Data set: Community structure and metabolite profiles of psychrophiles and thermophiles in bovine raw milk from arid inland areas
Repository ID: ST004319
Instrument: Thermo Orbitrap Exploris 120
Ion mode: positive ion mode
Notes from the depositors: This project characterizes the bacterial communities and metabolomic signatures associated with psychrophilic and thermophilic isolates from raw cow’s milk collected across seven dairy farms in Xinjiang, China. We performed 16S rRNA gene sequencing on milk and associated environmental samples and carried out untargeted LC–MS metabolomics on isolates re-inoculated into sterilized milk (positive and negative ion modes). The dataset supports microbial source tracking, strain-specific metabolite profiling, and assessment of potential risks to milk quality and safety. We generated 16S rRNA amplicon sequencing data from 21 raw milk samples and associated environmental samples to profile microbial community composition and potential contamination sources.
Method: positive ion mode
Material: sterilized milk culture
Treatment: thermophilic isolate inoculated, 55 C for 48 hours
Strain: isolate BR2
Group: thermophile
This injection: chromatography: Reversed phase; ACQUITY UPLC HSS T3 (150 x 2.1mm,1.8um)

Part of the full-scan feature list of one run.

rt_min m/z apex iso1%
6.19 764.526 8.6e4 -
6.19 202.181 7.3e4 -
6.19 326.379 3.0e5 -
6.19 132.531 1.0e5 -
6.19 299.063 1.0e5 -
6.19 337.275 9.9e4 -
6.19 224.064 8.7e4 -
6.19 815.641 6.7e4 -
6.20 512.417 8.6e4 -
6.20 314.307 7.7e4 -
6.20 390.299 6.8e4 -
6.20 685.655 6.3e4 -
6.20 255.232 4.9e4 -
6.20 383.368 1.7e5 -
6.20 539.165 1.1e5 -
6.20 850.547 9.4e4 -
6.20 230.249 7.6e4 -
6.21 742.540 1.2e5 -
6.21 537.618 9.8e4 -
6.21 207.018 9.1e4 -
6.21 739.538 9.0e4 -
6.21 834.524 8.0e4 -
6.21 244.191 7.6e4 -
6.21 130.087 5.0e4 -
6.21 385.349 8.8e4 -
6.21 296.295 8.8e4 -
6.21 392.844 8.8e4 -
6.22 746.568 1.1e5 -
6.22 355.247 7.4e4 -
6.22 386.328 4.4e5 17
6.22 414.395 4.2e5 37
6.22 740.525 2.5e5 -
6.22 298.348 1.3e5 -
6.22 772.588 1.2e5 -
6.22 103.956 9.9e4 -
6.22 597.489 7.8e4 -
6.23 380.352 2.7e5 -
6.23 424.378 2.0e5 -
6.23 392.342 2.0e5 -
6.23 551.895 1.8e5 -
6.23 644.477 1.4e5 -
6.23 230.141 1.4e5 -
6.23 520.141 1.3e5 -
6.23 309.328 1.2e5 -
6.23 595.275 1.1e5 -
6.23 579.072 1.1e5 -
6.23 345.131 1.0e5 -
6.23 109.023 9.3e4 -
6.23 808.580 9.1e4 -
6.23 122.097 8.6e4 -
6.23 692.521 7.7e4 -
6.23 703.576 4.8e5 48
6.23 437.195 3.9e5 -
6.23 549.418 2.0e5 -
6.23 251.150 1.5e5 -
6.23 293.300 1.4e5 -
6.23 337.276 1.3e5 -
6.23 571.432 1.3e5 -
6.23 709.479 1.2e5 -
6.23 904.568 1.1e5 -
6.23 124.091 1.1e5 -
6.23 112.021 1.1e5 -
6.23 564.646 9.3e4 -
6.23 215.126 8.8e4 -
6.23 248.171 6.1e4 -
6.24 293.137 2.7e5 -
6.24 354.933 2.0e5 -
6.24 354.338 1.4e5 -
6.24 741.444 1.3e5 -
6.24 715.431 1.2e5 -
6.24 447.100 1.2e5 -
6.24 301.077 1.2e5 -
6.24 321.327 1.1e5 -
6.24 667.178 1.0e5 -
6.24 411.363 1.0e5 -
6.24 224.989 1.0e5 -
6.24 850.546 9.6e4 -
6.24 143.082 8.5e4 -
6.24 855.501 1.5e5 -
6.24 429.091 1.5e5 -
6.24 182.191 1.3e5 -
6.24 685.403 1.3e5 -
6.24 371.318 1.1e5 -
6.24 745.558 7.6e4 -
6.25 339.324 2.7e5 -
6.25 307.228 1.9e5 -
6.25 646.956 1.5e5 -
6.25 771.516 1.3e5 -
6.25 338.270 1.3e5 -
6.25 549.919 1.1e5 -
6.25 397.347 1.1e5 -
6.25 457.206 9.4e4 -
6.25 556.443 7.8e4 -
6.25 414.241 3.4e5 -
6.25 801.687 3.2e5 -
6.26 391.166 4.6e5 24
6.26 347.220 3.4e5 -
6.26 325.239 3.0e5 -
6.26 788.673 2.2e5 -
6.26 386.211 1.7e5 -
6.26 127.112 1.5e5 -
6.26 529.463 1.4e5 -
6.26 239.161 8.8e4 -
6.26 369.183 4.0e5 -
6.26 182.962 1.3e5 -
6.26 123.092 1.3e5 -
6.26 104.107 1.2e5 -
6.26 541.123 9.9e4 -
6.26 280.097 7.8e4 -
6.26 111.117 1.4e5 -
6.26 377.321 1.0e5 -
6.27 398.342 4.3e5 -
6.27 209.154 2.5e5 -
6.27 379.369 1.6e5 -
6.27 433.832 1.5e5 -
6.27 269.212 1.1e5 -
6.27 109.102 1.1e5 -
6.27 666.492 1.4e5 -
6.27 359.242 1.4e5 -
6.28 339.367 3.9e5 -
6.28 354.285 3.7e5 -
6.28 304.309 1.5e5 -
6.28 614.485 1.2e5 -
6.28 768.555 1.1e5 -
6.28 508.583 9.8e4 -
6.28 787.671 4.2e5 -
6.28 296.295 1.8e5 -
6.28 111.522 1.6e5 -
6.28 608.425 1.5e5 -
6.28 431.353 1.1e5 -
6.29 407.848 2.6e5 -
6.29 622.465 2.6e5 -
6.29 254.249 2.3e5 -
6.29 240.233 2.2e5 -
6.29 440.319 1.9e5 -
6.29 717.445 1.7e5 -
6.29 129.091 1.6e5 -
6.29 425.215 1.4e5 -
6.29 741.529 1.2e5 -
6.29 715.430 1.1e5 -
6.29 113.096 3.0e5 -
6.29 433.330 2.7e5 -
6.29 115.076 2.1e5 -
6.29 802.689 1.5e5 -
6.29 280.163 1.4e5 -
6.29 923.532 1.0e5 -
6.30 380.340 3.7e5 -
6.30 356.353 3.5e5 -
6.30 700.499 1.7e5 -
6.30 390.299 1.5e5 -
6.30 215.126 8.9e4 -
6.30 186.981 6.5e4 -
6.30 280.265 2.2e5 -
6.30 527.905 1.7e5 -
6.30 386.365 1.7e5 -
6.30 762.599 1.5e5 -
6.31 410.067 4.8e5 -
6.31 391.246 2.8e5 -
6.31 696.502 1.7e5 -
6.31 320.257 1.7e5 -
6.31 730.539 1.4e5 -
6.31 526.433 1.3e5 -
6.31 384.385 1.2e5 -
6.31 351.253 1.1e5 -
6.31 812.617 1.0e5 -
6.31 239.149 1.2e5 -
6.31 642.633 1.1e5 -
6.31 217.650 9.3e4 -
6.32 275.202 3.0e5 -
6.32 564.464 2.6e5 -
6.32 177.128 1.3e5 -
6.32 131.534 8.7e4 -
6.32 268.265 2.3e5 -
6.32 411.070 1.3e5 -
6.32 197.154 1.2e5 -
6.32 749.535 1.1e5 -
6.33 676.681 5.1e5 33
6.33 339.324 3.4e5 -
6.33 369.352 1.8e5 -
6.33 199.181 1.4e5 -
6.33 237.222 1.2e5 -
6.33 722.479 1.2e5 -
6.33 303.305 4.8e5 32
6.33 293.213 4.6e5 -
6.33 372.348 3.0e5 -
6.33 313.274 2.8e5 -
6.33 437.196 1.8e5 -
6.33 571.431 1.3e5 -
6.33 244.264 1.2e5 -
6.34 255.233 2.2e5 -
6.34 677.373 1.8e5 -
6.34 541.123 1.3e5 -
6.34 323.322 1.2e5 -
6.34 855.711 1.1e5 -
6.34 321.304 1.1e5 -
6.34 742.539 1.1e5 -
6.34 198.186 1.2e5 -
6.34 123.965 1.0e5 -
6.34 878.701 9.4e4 -
6.35 399.348 2.5e5 -
6.35 212.202 1.5e5 -
6.35 712.493 1.4e5 -
6.35 184.170 1.2e5 -
6.35 672.419 1.1e5 -
6.35 237.661 4.1e5 -
6.35 584.453 3.3e5 -
6.35 282.280 2.5e5 -
6.35 226.217 1.9e5 -
6.35 413.380 1.6e5 -
6.35 343.788 1.0e5 -
6.36 559.519 1.8e5 -
6.36 438.379 1.7e5 -
6.36 644.980 1.6e5 -
6.36 296.332 1.3e5 -
6.36 337.276 1.3e5 -
6.36 102.128 1.2e5 -
6.36 178.991 1.0e5 -
6.36 700.647 1.0e5 -
6.37 438.267 2.2e5 -
6.37 355.071 1.5e5 -
6.37 191.144 1.4e5 -
6.37 224.989 1.3e5 -
6.37 686.476 1.2e5 -
6.37 272.260 8.4e4 -
6.37 200.973 4.4e5 -
6.37 385.334 3.3e5 -
6.37 398.843 2.5e5 -
6.37 145.986 1.4e5 -
6.38 217.148 2.9e5 -
6.38 675.490 2.3e5 49
6.38 946.780 1.4e5 -
6.38 595.157 1.2e5 -
6.38 272.223 1.0e5 -
6.38 226.952 8.7e4 -
6.38 547.494 8.6e4 -
6.38 137.108 7.3e4 -
6.38 758.569 3.8e5 -
6.38 437.375 3.2e5 -
6.38 238.163 2.1e5 -
6.38 241.178 2.0e5 -
6.38 771.517 1.4e5 -
6.38 578.738 1.4e5 -
6.38 338.408 1.4e5 -
6.38 301.076 1.1e5 -
6.38 368.390 1.1e5 -
6.38 512.417 1.0e5 -
6.38 468.313 1.0e5 -
6.39 374.267 4.1e5 -
6.39 342.375 1.5e5 -
6.39 676.966 1.4e5 -
6.39 573.908 1.4e5 -
6.39 439.270 1.2e5 -
6.39 602.523 1.2e5 -
6.39 808.583 8.9e4 -
6.39 251.165 2.9e5 -
6.39 833.519 1.9e5 -
6.39 696.502 1.4e5 99
6.39 219.139 1.1e5 -
6.39 127.039 1.1e5 -
6.39 177.128 7.6e4 -
6.40 577.520 3.9e5 -
6.40 549.418 2.1e5 -
6.40 219.196 1.5e5 -
6.40 708.398 1.4e5 -
6.40 530.383 1.4e5 -
6.40 377.321 1.1e5 -
6.40 392.315 1.1e5 -
6.40 186.982 8.7e4 -
6.40 109.101 8.5e4 -
6.40 406.330 3.1e5 -
6.40 340.394 2.3e5 -
6.40 397.346 1.7e5 -
6.40 742.542 1.3e5 -
6.40 213.114 1.2e5 -
6.40 192.085 1.0e5 -
6.40 909.547 1.0e5 -
6.40 487.299 7.5e4 -
6.40 248.170 7.0e4 -
6.41 666.492 1.3e5 -
6.41 834.523 1.2e5 -
6.41 734.571 1.2e5 -
6.41 123.092 1.0e5 -
6.41 540.163 9.2e4 -
6.41 744.554 1.9e5 -
6.41 385.836 1.3e5 -
6.41 593.748 1.1e5 -
6.41 409.203 1.1e5 -
6.41 762.599 9.9e4 -
6.42 356.390 2.2e5 -
6.42 238.217 1.3e5 -
6.42 527.906 1.3e5 -
6.42 674.989 1.2e5 -
6.42 815.699 3.5e5 -
6.42 529.882 2.5e5 -
6.42 338.393 1.7e5 -
6.42 447.100 1.3e5 -
6.42 676.493 1.1e5 -
6.43 112.019 1.9e5 -
6.43 564.397 1.4e5 -
6.43 884.547 9.3e4 -
6.43 332.261 7.6e4 -
6.43 251.201 6.4e4 -
6.43 740.039 1.7e5 -
6.43 518.891 1.2e5 -
6.43 746.569 1.2e5 -
6.43 722.479 1.1e5 -
6.43 817.653 9.5e4 -
6.43 627.770 9.0e4 -
6.43 211.110 8.6e4 -
6.43 807.580 7.9e4 -
6.43 811.605 7.1e4 -
6.44 267.173 3.0e5 -
6.44 549.389 9.0e4 -
6.44 469.315 8.1e4 -
6.44 211.170 6.9e4 -
6.44 337.276 1.2e5 -
6.44 239.149 1.1e5 -
6.44 158.962 1.0e5 -
6.44 679.619 9.0e4 -
6.44 350.343 8.2e4 -
6.44 186.186 6.6e4 -
6.45 308.129 3.4e5 -
6.45 296.259 3.1e5 -
6.45 330.099 2.6e5 -
6.45 553.512 1.2e5 -
6.45 289.155 1.1e5 -
6.45 665.522 1.0e5 -
6.45 640.795 9.9e4 -
6.45 610.218 9.7e4 -
6.45 677.467 8.6e4 -
6.45 468.386 2.5e5 -
6.45 623.469 1.0e5 -
6.45 392.288 1.0e5 -
6.45 222.113 9.3e4 -
6.45 759.225 8.9e4 -
6.46 363.375 3.2e5 28
6.46 297.243 2.1e5 -
6.46 562.410 7.1e4 -
6.46 318.242 3.1e5 -
6.46 319.226 1.5e5 -
6.46 321.243 1.0e5 -
6.46 131.534 1.0e5 -
6.46 705.523 9.6e4 -
6.46 313.238 7.6e4 -
6.46 591.939 7.3e4 -
6.47 286.302 2.5e5 -
6.47 578.738 1.3e5 -
6.47 229.200 6.6e4 -
6.47 652.475 1.5e5 -
6.47 712.493 1.3e5 -
6.47 224.989 9.0e4 -
6.47 338.400 7.8e4 -
6.48 271.228 4.7e5 25
6.48 510.346 1.0e5 -
6.48 676.966 8.8e4 -
6.48 628.501 7.0e4 -
6.48 654.953 1.2e5 70
6.48 365.270 9.8e4 -
6.48 334.312 6.5e4 -
6.48 226.952 6.2e4 -
6.48 447.396 1.2e5 -
6.48 443.336 1.0e5 -
6.48 815.640 7.9e4 -
6.49 339.233 3.3e5 -
6.49 293.212 1.1e5 -
6.49 668.969 1.1e5 -
6.49 834.523 9.6e4 -
6.49 137.108 7.8e4 -
6.49 325.322 2.4e5 -
6.49 692.518 1.2e5 -
6.50 433.179 3.4e5 30
6.50 455.161 3.0e5 -
6.50 450.205 2.2e5 -
6.50 478.237 2.2e5 -
6.50 527.404 2.2e5 -
6.50 367.285 1.6e5 -
6.50 351.179 1.3e5 -
6.50 689.201 1.0e5 -
6.50 761.551 1.0e5 92
6.50 438.380 1.0e5 -
6.50 658.512 9.5e4 -
6.50 772.586 9.0e4 -
6.50 683.492 8.4e4 -
6.50 835.668 8.1e4 -
6.50 172.170 8.0e4 -
6.50 584.475 7.4e4 -
6.50 354.250 7.3e4 -
6.50 622.465 2.6e5 -
6.50 762.600 1.4e5 -
6.50 771.517 1.2e5 -
6.50 211.170 9.2e4 -
6.50 410.320 7.9e4 -
6.50 853.671 7.7e4 -
6.50 722.478 7.1e4 -
6.51 311.165 4.9e5 -
6.51 333.147 1.9e5 -
6.51 410.388 9.3e4 -
6.51 178.991 8.5e4 -
6.51 394.330 2.0e5 -
6.51 392.315 8.3e4 -
